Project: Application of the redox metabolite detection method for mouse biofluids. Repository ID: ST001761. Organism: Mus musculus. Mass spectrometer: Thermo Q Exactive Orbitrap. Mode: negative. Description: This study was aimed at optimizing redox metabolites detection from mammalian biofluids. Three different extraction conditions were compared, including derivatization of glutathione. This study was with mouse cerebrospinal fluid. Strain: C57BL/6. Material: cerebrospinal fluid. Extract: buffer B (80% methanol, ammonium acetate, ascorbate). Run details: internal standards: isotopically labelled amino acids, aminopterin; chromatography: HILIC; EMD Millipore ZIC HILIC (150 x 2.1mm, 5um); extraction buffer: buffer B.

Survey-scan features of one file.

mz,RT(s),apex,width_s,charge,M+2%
151.077,1209,1.7e4,9,-,-
405.847,1211,3.0e4,9,-,-
382.865,1211,2.1e4,7,-,-
154.087,1211,2.0e4,33,-,-
352.865,1212,2.6e4,14,-,-
372.861,1212,3.2e4,12,-,-
388.867,1212,2.2e4,13,-,-
578.773,1214,3.1e4,5,-,-
644.746,1214,2.4e4,8,-,-
128.997,1214,1.7e4,9,-,-
141.056,1214,1.7e4,6,-,-
556.782,1214,1.7e4,5,-,-
322.896,1215,2.3e4,17,-,-
538.780,1215,4.2e4,9,-,-
220.147,1215,2.7e4,9,-,-
143.035,1215,2.4e4,12,-,-
504.803,1215,2.3e4,9,-,-
554.755,1215,2.0e4,12,-,-
422.856,1215,2.0e4,9,-,-
211.134,1215,1.9e4,12,-,-
151.077,1215,1.8e4,6,-,-
472.809,1217,4.5e4,11,-,-
93.019,1217,2.5e4,6,-,-
155.071,1217,2.5e4,29,-,-
300.917,1217,2.2e4,12,-,-
450.817,1217,2.2e4,21,-,-
131.071,1217,2.0e4,17,-,-
306.985,1218,4.9e4,3,-,-
279.233,1218,3.4e4,4,-,-
257.982,1218,3.0e4,5,-,-
297.153,1218,2.7e4,7,-,-
432.921,1218,2.5e4,5,-,-
312.172,1218,1.9e4,12,-,-
424.830,1218,1.9e4,17,-,-
432.816,1220,7.7e4,27,-,-
105.936,1220,1.8e4,8,-,-
410.825,1221,3.0e4,14,-,-
366.844,1221,8.8e4,36,-,-
282.903,1221,3.6e4,14,-,-
112.040,1221,2.5e4,30,-,-
